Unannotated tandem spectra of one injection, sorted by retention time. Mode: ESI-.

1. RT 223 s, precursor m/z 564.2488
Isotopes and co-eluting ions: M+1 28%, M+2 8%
116.0711, 70 | 126.0171, 128 | 127.0524, 26 | 189.0700, 97 | 244.1276, 36 | 257.0882, 77 | 260.0753, 145 | 319.1082, 88 | 447.1651, 33 | 564.2492, 999

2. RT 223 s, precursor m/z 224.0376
65.9589, 83 | 74.0269, 104 | 78.9605, 104 | 80.9822, 104 | 96.0457, 83 | 107.0509, 205 | 119.0496, 313 | 152.9962, 83 | 163.0401, 999 | 180.0623, 406

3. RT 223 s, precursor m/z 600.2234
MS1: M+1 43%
163.0401, 50 | 181.0517, 220 | 260.0798, 50 | 319.1107, 75 | 319.1232, 50 | 447.1591, 50 | 556.3167, 75 | 564.2526, 999 | 564.2959, 49 | 565.2576, 100

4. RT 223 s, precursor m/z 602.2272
92.9290, 53 | 142.9724, 53 | 181.0422, 53 | 257.0927, 53 | 260.0730, 53 | 319.1282, 53 | 564.2526, 999 | 565.2476, 105 | 566.2269, 105 | 566.2503, 312

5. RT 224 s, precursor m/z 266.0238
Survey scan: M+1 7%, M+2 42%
43.0001, 28 | 79.9575, 232 | 133.0141, 46 | 150.0454, 54 | 180.0660, 59 | 208.0669, 999

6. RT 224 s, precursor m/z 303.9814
43.0020, 59 | 92.9316, 118 | 96.9609, 118 | 135.0312, 118 | 136.0340, 389 | 175.8765, 177 | 198.9925, 410 | 208.0649, 999 | 268.0714, 118 | 303.9827, 496

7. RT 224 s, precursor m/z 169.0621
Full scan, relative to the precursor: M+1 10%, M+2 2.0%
42.0007, 305 | 56.0522, 305 | 68.0475, 153 | 79.9575, 999 | 80.9670, 305 | 81.9499, 153 | 82.9540, 153 | 94.9226, 153 | 109.0401, 305 | 166.0229, 305

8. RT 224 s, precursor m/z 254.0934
43.0038, 126 | 74.0281, 808 | 88.0427, 999 | 89.0436, 251 | 90.0448, 377 | 119.0480, 377 | 121.0587, 251 | 125.0708, 251 | 136.0701, 251 | 136.0832, 251

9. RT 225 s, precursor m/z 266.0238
43.0001, 31 | 79.9575, 236 | 80.9670, 25 | 85.0389, 25 | 133.0190, 25 | 150.0489, 31 | 180.0679, 31 | 208.0649, 999

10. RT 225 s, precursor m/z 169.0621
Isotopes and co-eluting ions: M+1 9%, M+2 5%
41.9980, 500 | 79.9562, 999 | 79.9650, 999 | 81.9537, 500 | 109.9016, 500 | 133.8679, 500

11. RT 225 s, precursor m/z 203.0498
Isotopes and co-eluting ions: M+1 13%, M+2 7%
40.0194, 27 | 41.9989, 63 | 56.0533, 98 | 68.0498, 27 | 74.0269, 999 | 113.0736, 45 | 125.0771, 45 | 144.8671, 27 | 157.0638, 65

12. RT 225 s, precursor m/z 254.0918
42.0035, 180 | 43.0213, 180 | 88.0427, 999 | 89.0383, 270 | 90.0475, 360 | 105.0396, 270 | 107.0508, 270 | 108.0578, 180 | 119.0510, 270 | 194.0543, 270

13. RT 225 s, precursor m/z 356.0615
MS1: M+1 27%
74.0281, 546 | 120.9767, 528 | 125.0724, 248 | 183.1544, 248 | 195.1500, 248 | 232.0112, 456 | 235.1444, 694 | 252.1688, 999 | 284.1640, 592 | 296.1598, 748

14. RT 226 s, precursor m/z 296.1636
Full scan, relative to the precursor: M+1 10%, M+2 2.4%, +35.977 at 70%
42.0007, 999 | 42.9964, 333 | 43.0020, 666 | 59.0160, 333 | 73.0365, 333 | 79.9549, 333 | 111.0566, 666 | 114.0364, 666 | 115.0515, 999 | 164.0571, 999

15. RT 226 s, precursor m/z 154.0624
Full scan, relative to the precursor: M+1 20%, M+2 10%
67.0325, 200 | 79.9562, 200 | 80.0429, 400 | 93.0495, 999 | 95.9741, 200

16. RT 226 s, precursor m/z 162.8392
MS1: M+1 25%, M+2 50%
42.0007, 500 | 101.9222, 999 | 118.9254, 500 | 119.0465, 500

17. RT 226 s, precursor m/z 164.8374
42.9983, 333 | 77.0444, 666 | 94.0294, 333 | 121.0293, 333 | 164.8374, 999

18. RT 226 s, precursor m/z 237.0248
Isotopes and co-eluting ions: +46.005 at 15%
42.9983, 118 | 58.0325, 118 | 63.9634, 79 | 78.9842, 157 | 106.0385, 157 | 107.0480, 611 | 119.0480, 734 | 163.0383, 908 | 180.0661, 999 | 219.0144, 385

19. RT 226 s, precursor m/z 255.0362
43.0001, 151 | 76.9716, 43 | 88.0440, 54 | 94.9856, 116 | 119.0495, 22 | 159.0441, 50 | 175.0055, 144 | 193.0203, 179 | 198.9569, 69 | 219.0144, 999

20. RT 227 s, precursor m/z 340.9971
43.0020, 248 | 92.9249, 124 | 119.0480, 124 | 146.8611, 124 | 163.0436, 186 | 181.0517, 999 | 197.1337, 124 | 207.0467, 248 | 224.9557, 186 | 322.9854, 310

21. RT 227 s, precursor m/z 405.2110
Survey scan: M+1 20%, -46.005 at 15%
74.0281, 599 | 87.0580, 400 | 181.0479, 400 | 242.1207, 400 | 273.1544, 999 | 341.0962, 400 | 341.1118, 400 | 370.0019, 400 | 386.9271, 400 | 405.2089, 599

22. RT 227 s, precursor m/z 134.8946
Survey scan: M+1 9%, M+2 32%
78.9605, 25 | 99.9262, 999 | 134.8941, 203

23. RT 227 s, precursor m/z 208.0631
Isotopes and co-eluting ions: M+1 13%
44.0141, 150 | 58.0314, 150 | 63.9634, 845 | 74.0233, 150 | 78.9879, 752 | 79.9575, 999 | 80.9683, 301 | 107.0494, 451 | 109.0387, 150 | 208.0629, 601

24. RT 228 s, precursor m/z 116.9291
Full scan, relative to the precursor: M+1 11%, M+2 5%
41.0068, 44 | 43.0185, 44 | 83.9308, 44 | 99.9290, 999 | 116.9280, 88

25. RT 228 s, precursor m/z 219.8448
73.0160, 999 | 74.9911, 500 | 91.0194, 500 | 130.0858, 500 | 131.0347, 500 | 166.8658, 500

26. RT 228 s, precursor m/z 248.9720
43.0020, 91 | 48.9911, 25 | 71.0152, 37 | 89.0224, 403 | 115.0198, 999 | 129.0334, 37 | 159.0476, 82 | 177.0580, 49 | 213.0766, 37 | 248.9681, 76

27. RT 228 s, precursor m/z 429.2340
59.0160, 333 | 61.9875, 333 | 110.0637, 666 | 116.0726, 666 | 129.0638, 666 | 154.0529, 666 | 230.1188, 333 | 385.1986, 999 | 399.2205, 999 | 399.2373, 666

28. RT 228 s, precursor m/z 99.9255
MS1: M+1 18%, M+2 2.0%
83.9257, 999

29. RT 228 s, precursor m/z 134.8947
99.9248, 999 | 134.8941, 351

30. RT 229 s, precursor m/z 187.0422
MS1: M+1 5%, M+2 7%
43.0001, 128 | 71.0128, 40 | 115.0213, 999 | 187.0409, 91

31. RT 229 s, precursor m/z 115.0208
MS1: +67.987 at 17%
42.9946, 999 | 43.0001, 999 | 71.0128, 500 | 89.0197, 500

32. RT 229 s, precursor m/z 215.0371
42.9983, 291 | 71.0140, 437 | 74.0233, 583 | 99.0278, 999 | 99.0530, 146 | 99.0670, 291 | 111.0536, 146 | 126.9288, 728 | 142.9253, 437 | 143.0480, 291

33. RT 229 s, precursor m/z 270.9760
42.9983, 250 | 92.9303, 500 | 94.9226, 749 | 115.0199, 500 | 125.0316, 500 | 143.0413, 500 | 154.9542, 500 | 180.9401, 500 | 208.9617, 500 | 252.9594, 999

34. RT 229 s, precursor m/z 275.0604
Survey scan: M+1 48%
61.9898, 500 | 85.0104, 250 | 89.0224, 250 | 115.0214, 999 | 143.0463, 250 | 154.9472, 250 | 155.0592, 749 | 157.0233, 500 | 187.0351, 250 | 187.0467, 250

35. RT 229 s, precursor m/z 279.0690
99.0558, 105 | 101.0036, 314 | 115.0199, 419 | 119.0495, 897 | 144.8705, 209 | 146.8713, 314 | 155.0487, 209 | 172.0163, 999 | 207.0527, 967 | 279.0685, 523

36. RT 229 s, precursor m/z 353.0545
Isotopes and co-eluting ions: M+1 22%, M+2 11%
89.0224, 333 | 101.0050, 333 | 115.0229, 999 | 119.0480, 666 | 163.0436, 333 | 172.0108, 333 | 207.0487, 333 | 219.0102, 666 | 219.0206, 333 | 279.0755, 666

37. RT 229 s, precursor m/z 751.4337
175.0018, 189 | 196.1328, 189 | 254.1407, 378 | 659.4308, 189 | 692.3461, 189 | 751.4287, 999

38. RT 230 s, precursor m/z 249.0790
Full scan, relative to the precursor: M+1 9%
43.0010, 105 | 70.0311, 25 | 74.0269, 25 | 89.0224, 366 | 115.0199, 999 | 143.0497, 25 | 155.0487, 39 | 159.0458, 132 | 177.0581, 65 | 249.0768, 252

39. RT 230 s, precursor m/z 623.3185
152.9927, 352 | 171.0079, 117 | 187.0351, 117 | 307.2621, 117 | 315.0497, 234 | 435.2325, 117 | 437.2811, 469 | 623.3116, 999

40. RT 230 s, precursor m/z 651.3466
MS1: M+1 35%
152.9910, 200 | 460.9889, 200 | 623.2870, 400 | 623.3431, 400 | 624.3188, 200 | 651.3479, 999

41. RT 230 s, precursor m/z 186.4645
43.0011, 146 | 71.0141, 43 | 114.0245, 57 | 115.0214, 999

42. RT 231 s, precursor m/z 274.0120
61.9909, 999 | 70.0311, 178 | 74.0233, 178 | 99.0587, 237 | 111.0552, 237 | 130.9785, 178 | 143.0397, 178 | 148.9940, 434 | 155.0470, 424 | 189.0295, 178

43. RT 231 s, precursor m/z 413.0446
94.9254, 48 | 115.0169, 48 | 155.0418, 96 | 187.0429, 999 | 189.0295, 145 | 214.9845, 96 | 215.0009, 48 | 232.9906, 48

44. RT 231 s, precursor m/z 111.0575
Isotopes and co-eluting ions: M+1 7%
40.0230, 333 | 42.0035, 999

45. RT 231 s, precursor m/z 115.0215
41.0005, 500 | 42.9983, 999 | 97.9305, 999

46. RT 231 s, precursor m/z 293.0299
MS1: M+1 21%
43.0140, 72 | 87.0514, 72 | 89.0238, 999 | 115.0214, 217 | 148.9889, 145 | 186.9987, 72 | 200.9957, 72 | 201.0057, 72 | 221.0049, 289 | 221.1491, 72

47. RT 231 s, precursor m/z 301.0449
74.0233, 140 | 78.9605, 280 | 89.0264, 280 | 99.0545, 140 | 111.0552, 999 | 143.0447, 699 | 155.0470, 979 | 156.8931, 140 | 185.9147, 280 | 189.0295, 280

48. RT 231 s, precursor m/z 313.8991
74.0209, 250 | 123.8842, 250 | 125.8784, 749 | 137.8989, 250 | 143.0481, 749 | 155.0470, 999 | 155.0610, 250 | 185.9204, 250 | 187.9492, 250 | 189.0275, 250

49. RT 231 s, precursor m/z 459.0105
111.0537, 49 | 128.0379, 49 | 143.0481, 97 | 155.0470, 243 | 189.0353, 999 | 216.9648, 49 | 246.9901, 731 | 371.0379, 97 | 401.0506, 97 | 417.0181, 97

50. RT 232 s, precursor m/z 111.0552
40.0231, 200 | 41.0087, 200 | 42.0017, 999 | 78.9606, 200 | 94.0295, 200

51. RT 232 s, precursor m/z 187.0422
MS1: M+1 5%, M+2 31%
43.0002, 125 | 71.0142, 25 | 115.0201, 999 | 187.0432, 83

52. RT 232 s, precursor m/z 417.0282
70.0301, 35 | 99.0546, 35 | 111.0553, 104 | 143.0500, 402 | 155.0490, 999 | 173.0761, 35 | 189.0336, 799 | 190.0318, 35 | 211.0187, 35 | 401.0511, 69

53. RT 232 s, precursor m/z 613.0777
155.0402, 45 | 188.0843, 45 | 189.0278, 226 | 211.0146, 45 | 218.1070, 90 | 355.0426, 45 | 377.0224, 45 | 401.0286, 89 | 401.0511, 999 | 402.0592, 90

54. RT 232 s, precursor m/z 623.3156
152.9913, 118 | 153.0052, 78 | 189.0317, 39 | 189.0452, 39 | 307.2578, 78 | 307.2775, 78 | 315.0428, 118 | 316.0413, 78 | 401.0455, 157 | 623.3128, 999

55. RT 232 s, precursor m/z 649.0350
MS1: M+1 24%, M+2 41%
92.9237, 125 | 152.9965, 125 | 241.0117, 125 | 246.9905, 250 | 401.0371, 250 | 437.0058, 250 | 437.0352, 250 | 459.0128, 375 | 623.2848, 497 | 623.3234, 999

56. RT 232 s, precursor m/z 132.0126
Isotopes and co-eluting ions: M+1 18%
42.0026, 999

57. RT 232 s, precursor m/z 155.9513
41.9990, 999 | 42.0063, 200 | 42.9974, 200 | 59.0118, 200 | 99.9292, 200 | 112.0229, 400 | 118.9011, 200

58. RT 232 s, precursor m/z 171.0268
41.0015, 57 | 43.0205, 497 | 44.9956, 57 | 59.0140, 57 | 78.9594, 57 | 89.0265, 999 | 99.0210, 57

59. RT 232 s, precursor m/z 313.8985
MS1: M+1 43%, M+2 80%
89.0226, 999 | 125.8754, 999 | 241.9550, 333

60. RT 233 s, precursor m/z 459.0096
101.0335, 63 | 111.0568, 63 | 143.0432, 127 | 155.0472, 392 | 156.0514, 63 | 187.0394, 127 | 189.0297, 999 | 246.9971, 711 | 247.9919, 127 | 401.0483, 190

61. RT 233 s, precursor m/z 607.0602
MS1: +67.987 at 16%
152.9930, 186 | 155.0402, 186 | 189.0239, 186 | 189.0413, 186 | 246.9839, 557 | 246.9971, 557 | 315.0479, 186 | 371.0249, 186 | 417.0187, 999 | 541.2814, 371

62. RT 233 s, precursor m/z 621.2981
153.0000, 237 | 241.0073, 57 | 305.2439, 115 | 315.0379, 57 | 315.0528, 143 | 315.0728, 57 | 417.0244, 86 | 607.0584, 86 | 619.3340, 57 | 621.3008, 999

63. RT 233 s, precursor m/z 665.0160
152.9982, 182 | 315.0553, 182 | 401.0511, 182 | 437.0381, 182 | 452.9698, 182 | 452.9997, 489 | 474.9782, 274 | 607.0446, 182 | 621.2658, 363 | 621.2938, 999

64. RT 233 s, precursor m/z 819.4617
262.9616, 9 | 452.9907, 9 | 607.0515, 19 | 621.2833, 19 | 629.0300, 19 | 789.4110, 28 | 789.4505, 103 | 790.4576, 19 | 801.4464, 19 | 819.4591, 999

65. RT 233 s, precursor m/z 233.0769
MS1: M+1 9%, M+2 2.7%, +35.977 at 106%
41.9990, 333 | 43.0002, 333 | 46.9967, 333 | 59.0140, 333 | 70.0336, 333 | 72.9958, 333 | 87.0502, 333 | 99.0224, 333 | 101.0391, 333 | 115.0532, 999

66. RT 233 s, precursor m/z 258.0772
43.0205, 194 | 89.0225, 999 | 114.0336, 194 | 142.0668, 194 | 143.0432, 194 | 180.0570, 194 | 201.8395, 583 | 203.8367, 777 | 219.8411, 194 | 221.8353, 389

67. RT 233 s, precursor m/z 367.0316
111.0213, 999 | 155.0122, 276 | 155.0455, 37 | 211.0187, 37

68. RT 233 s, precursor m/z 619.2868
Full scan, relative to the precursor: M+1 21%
78.9569, 23 | 152.9982, 183 | 171.0064, 23 | 187.0374, 23 | 222.9941, 23 | 241.0117, 45 | 303.2267, 68 | 315.0528, 91 | 483.2331, 91 | 619.2815, 999

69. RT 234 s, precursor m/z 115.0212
41.0060, 999 | 42.9984, 999 | 97.9404, 999

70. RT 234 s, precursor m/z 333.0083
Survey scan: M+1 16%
42.0008, 26 | 61.9877, 26 | 111.0198, 999 | 112.0184, 26 | 115.0487, 26 | 125.0318, 26 | 143.0483, 77 | 155.0105, 128 | 176.9967, 26 | 248.0804, 26

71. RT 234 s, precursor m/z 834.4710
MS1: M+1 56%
152.9930, 64 | 189.0239, 64 | 449.2601, 64 | 747.4411, 64 | 747.4680, 64 | 747.5026, 64 | 758.2942, 64 | 760.9238, 64 | 775.3914, 191 | 834.4621, 999

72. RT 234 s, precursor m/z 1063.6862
449.2571, 81 | 747.4719, 81 | 775.3914, 162 | 834.4094, 81 | 834.4702, 404 | 834.4946, 404 | 834.5270, 81 | 834.5717, 81 | 835.5056, 81 | 1063.6805, 999

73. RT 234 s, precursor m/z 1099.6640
775.3679, 111 | 834.4377, 111 | 834.4662, 223 | 1063.6622, 893 | 1063.7034, 999 | 1063.7355, 331 | 1064.6615, 223 | 1064.7073, 111

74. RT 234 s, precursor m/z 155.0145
40.0230, 198 | 41.0113, 62 | 41.0176, 31 | 42.0008, 999 | 59.0172, 207 | 65.9954, 31 | 67.0337, 155 | 68.0139, 124 | 68.0209, 62 | 111.0197, 722

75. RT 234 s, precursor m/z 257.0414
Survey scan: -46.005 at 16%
59.0128, 333 | 69.0340, 333 | 89.0224, 666 | 101.0248, 333 | 111.0226, 333 | 113.0229, 333 | 130.9818, 333 | 148.9889, 999 | 148.9992, 666 | 221.0112, 999

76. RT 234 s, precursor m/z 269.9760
42.9992, 500 | 116.0591, 500 | 125.0332, 500 | 126.0408, 999 | 144.0515, 999 | 251.9638, 500 | 251.9771, 999

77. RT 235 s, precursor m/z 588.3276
152.9945, 149 | 152.9997, 149 | 154.0653, 75 | 172.0699, 75 | 240.1331, 75 | 456.2318, 373 | 459.2470, 299 | 500.2573, 480 | 544.2924, 999 | 546.2710, 299

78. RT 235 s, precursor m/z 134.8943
97.9319, 31 | 99.9277, 999 | 134.8975, 281

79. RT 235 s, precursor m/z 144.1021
99.9262, 999 | 134.8893, 500

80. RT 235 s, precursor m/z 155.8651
41.9980, 999 | 60.0155, 200 | 61.9909, 400 | 69.0165, 200 | 95.9783, 200 | 111.0211, 200 | 112.0168, 400 | 118.8933, 200 | 155.8669, 200

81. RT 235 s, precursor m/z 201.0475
41.0014, 21 | 42.9992, 84 | 43.0057, 42 | 43.0232, 63 | 44.9974, 21 | 59.0128, 63 | 89.0277, 578 | 115.0229, 999 | 163.8395, 21 | 164.8392, 42

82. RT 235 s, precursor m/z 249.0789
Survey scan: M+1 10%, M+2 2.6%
42.9992, 56 | 71.0141, 28 | 89.0238, 300 | 115.0214, 999 | 159.0477, 105 | 177.0563, 50 | 249.0770, 207

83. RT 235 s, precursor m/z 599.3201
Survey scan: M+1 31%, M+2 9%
78.9593, 26 | 152.9928, 389 | 171.0080, 26 | 223.0064, 18 | 241.0048, 35 | 283.2578, 65 | 315.0524, 139 | 437.2637, 372 | 524.2892, 26 | 599.3136, 999

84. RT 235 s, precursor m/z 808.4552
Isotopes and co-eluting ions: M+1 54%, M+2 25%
152.9945, 90 | 241.0092, 60 | 283.2625, 90 | 315.0449, 90 | 437.2637, 199 | 599.3239, 999 | 600.2979, 60 | 600.3185, 90 | 749.3853, 170 | 808.4458, 819

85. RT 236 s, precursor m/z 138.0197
45.9973, 999 | 79.9625, 999 | 100.9260, 999 | 108.0257, 999

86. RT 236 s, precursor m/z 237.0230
59.0139, 500 | 89.0224, 500 | 115.0199, 999 | 117.0146, 500 | 146.9701, 500 | 164.8879, 500 | 219.0061, 999

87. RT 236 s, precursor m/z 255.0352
43.0020, 97 | 76.9704, 65 | 94.9787, 97 | 111.0285, 65 | 125.9256, 65 | 159.0458, 97 | 182.8561, 97 | 193.0183, 163 | 201.8252, 130 | 219.0144, 999

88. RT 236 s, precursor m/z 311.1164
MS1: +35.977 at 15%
43.0001, 133 | 89.0211, 133 | 92.9262, 133 | 111.0152, 266 | 148.0367, 133 | 159.0458, 666 | 177.0544, 999 | 219.0082, 266 | 293.1088, 266 | 311.1190, 815

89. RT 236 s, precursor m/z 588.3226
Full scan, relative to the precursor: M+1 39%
152.9944, 337 | 435.2384, 999 | 456.2345, 337 | 457.2225, 337 | 457.2405, 505 | 500.2602, 674 | 544.2528, 505 | 544.2790, 971 | 545.2399, 337 | 588.3221, 505

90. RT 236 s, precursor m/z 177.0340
111.0240, 999

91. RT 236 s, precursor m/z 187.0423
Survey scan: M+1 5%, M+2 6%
43.0001, 155 | 71.0140, 26 | 115.0214, 999 | 187.0409, 85

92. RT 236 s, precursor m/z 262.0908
58.9955, 999 | 94.9308, 500 | 115.0229, 500 | 118.0505, 999 | 187.0371, 500 | 205.8293, 500

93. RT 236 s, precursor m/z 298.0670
61.9876, 666 | 92.9195, 333 | 94.9226, 333 | 110.0638, 666 | 140.0722, 333 | 152.0729, 999 | 154.0495, 666 | 185.8437, 333 | 215.8443, 333 | 227.0322, 333

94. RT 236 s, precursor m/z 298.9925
59.0096, 500 | 59.0171, 500 | 61.9876, 500 | 92.9289, 999 | 94.9226, 500 | 110.0608, 500 | 111.0670, 500 | 114.0244, 999 | 134.8974, 500 | 215.0668, 500

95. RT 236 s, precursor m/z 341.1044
59.0106, 500 | 101.0064, 500 | 114.0229, 500 | 155.0417, 999 | 159.0476, 500 | 163.0347, 500 | 178.0711, 500 | 181.0479, 999 | 189.0313, 500 | 281.2463, 500

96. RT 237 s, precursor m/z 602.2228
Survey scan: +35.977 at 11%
152.9927, 154 | 210.9489, 77 | 241.0112, 77 | 281.2393, 116 | 315.0447, 193 | 544.2462, 116 | 544.2659, 116 | 597.2958, 999 | 598.2955, 116 | 602.2201, 154

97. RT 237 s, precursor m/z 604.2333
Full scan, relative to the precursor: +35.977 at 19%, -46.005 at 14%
152.9996, 329 | 210.9550, 165 | 315.0348, 165 | 544.2397, 494 | 544.2790, 494 | 546.2739, 494 | 597.2511, 165 | 597.3026, 658 | 602.2097, 329 | 604.2252, 999

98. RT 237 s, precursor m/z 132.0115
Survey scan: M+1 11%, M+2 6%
42.0053, 999

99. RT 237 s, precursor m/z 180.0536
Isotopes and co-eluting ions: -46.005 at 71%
43.0158, 333 | 44.9946, 333 | 79.9600, 666 | 89.0251, 666 | 90.0275, 666 | 141.8640, 666 | 143.8677, 999 | 144.8722, 333

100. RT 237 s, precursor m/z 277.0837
43.0001, 130 | 46.9957, 825 | 89.0277, 261 | 111.0300, 391 | 113.0662, 261 | 115.0169, 652 | 137.0471, 130 | 148.0453, 999 | 161.0707, 652 | 187.0448, 739

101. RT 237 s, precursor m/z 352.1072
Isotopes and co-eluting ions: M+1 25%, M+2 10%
61.9865, 48 | 68.0267, 48 | 89.0211, 96 | 114.0274, 48 | 115.0229, 241 | 193.0711, 193 | 214.1447, 96 | 219.0165, 145 | 284.1097, 96 | 309.0974, 999

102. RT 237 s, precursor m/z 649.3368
152.9997, 134 | 241.0113, 134 | 315.0423, 67 | 433.2299, 201 | 433.2445, 134 | 590.1539, 67 | 649.3343, 999

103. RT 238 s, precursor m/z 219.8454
89.0052, 636 | 91.0208, 999 | 115.0169, 127 | 156.9828, 127 | 166.8641, 127

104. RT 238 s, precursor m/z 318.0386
61.9898, 999 | 74.0221, 200 | 92.9290, 200 | 113.0751, 599 | 115.0259, 400 | 162.8284, 200 | 187.0448, 400 | 187.0679, 200 | 195.9027, 200 | 199.0660, 400

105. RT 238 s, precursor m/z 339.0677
41.9971, 333 | 59.0117, 333 | 111.0285, 666 | 115.0199, 333 | 134.8958, 333 | 137.0455, 666 | 149.0368, 333 | 159.0512, 333 | 177.0563, 666 | 180.0529, 999

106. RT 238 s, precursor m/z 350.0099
92.9249, 500 | 177.0619, 500 | 240.0024, 999 | 269.0341, 500 | 271.0128, 500

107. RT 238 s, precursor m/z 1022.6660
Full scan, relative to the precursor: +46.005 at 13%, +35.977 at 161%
585.2860, 146 | 844.6188, 146 | 1022.6589, 999

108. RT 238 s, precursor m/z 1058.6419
1022.6050, 666 | 1022.6410, 999 | 1022.6769, 999 | 1022.7084, 333

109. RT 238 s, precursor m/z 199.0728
99.9276, 500 | 161.8438, 250 | 162.8482, 999 | 163.8431, 500 | 164.8212, 250 | 164.8338, 500 | 165.8130, 250

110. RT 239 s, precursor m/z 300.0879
42.9983, 104 | 59.0139, 104 | 61.9920, 208 | 92.9330, 208 | 111.0315, 312 | 115.0199, 999 | 130.0923, 312 | 137.0471, 208 | 199.1790, 208 | 216.0736, 417

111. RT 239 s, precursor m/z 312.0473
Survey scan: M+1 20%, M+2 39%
111.0344, 694 | 115.0214, 173 | 130.0875, 173 | 137.0488, 520 | 137.0553, 520 | 138.0227, 173 | 140.0373, 173 | 149.0523, 347 | 165.0413, 347 | 180.0548, 999

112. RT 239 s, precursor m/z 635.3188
152.9893, 39 | 241.0113, 39 | 307.2622, 137 | 315.0399, 39 | 319.2613, 39 | 409.2298, 39 | 443.2457, 79 | 623.3188, 999 | 624.2980, 79 | 624.3472, 39

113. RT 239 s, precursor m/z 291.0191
46.9986, 666 | 74.0233, 666 | 94.9281, 666 | 100.0063, 666 | 111.0596, 666 | 113.0707, 999 | 115.0229, 666 | 149.0746, 999 | 155.0802, 666 | 181.0574, 999

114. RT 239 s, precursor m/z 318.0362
61.9887, 400 | 74.0293, 400 | 98.0612, 400 | 113.0722, 400 | 115.0244, 999 | 155.0820, 400 | 180.0454, 400 | 187.0737, 400 | 192.0533, 599 | 199.0700, 599

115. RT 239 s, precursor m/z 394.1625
89.0224, 500 | 113.0737, 500 | 130.0587, 999 | 233.0506, 500 | 259.9303, 500 | 285.9625, 500 | 320.1180, 500 | 350.1187, 500

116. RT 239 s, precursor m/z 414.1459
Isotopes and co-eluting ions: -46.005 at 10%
155.0050, 122 | 186.0392, 122 | 252.0618, 122 | 300.0927, 122 | 318.0999, 122 | 346.1311, 122 | 346.1624, 122 | 371.1272, 999 | 371.1516, 245 | 414.1506, 367

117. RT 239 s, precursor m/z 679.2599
152.9945, 30 | 241.0135, 30 | 315.0374, 30 | 555.9888, 59 | 619.2841, 119 | 621.2998, 999 | 622.2844, 59 | 622.3124, 59 | 643.2794, 341 | 679.2576, 119

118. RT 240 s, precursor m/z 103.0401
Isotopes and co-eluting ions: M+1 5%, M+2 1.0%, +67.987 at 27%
55.0198, 999

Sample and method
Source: Homo sapiens
Mass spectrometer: ABI Sciex 6600 TripleTOF
Study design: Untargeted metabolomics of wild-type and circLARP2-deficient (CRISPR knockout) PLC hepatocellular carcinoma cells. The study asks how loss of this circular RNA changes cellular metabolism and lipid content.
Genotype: wild type
Material: Cultured cells
Strain: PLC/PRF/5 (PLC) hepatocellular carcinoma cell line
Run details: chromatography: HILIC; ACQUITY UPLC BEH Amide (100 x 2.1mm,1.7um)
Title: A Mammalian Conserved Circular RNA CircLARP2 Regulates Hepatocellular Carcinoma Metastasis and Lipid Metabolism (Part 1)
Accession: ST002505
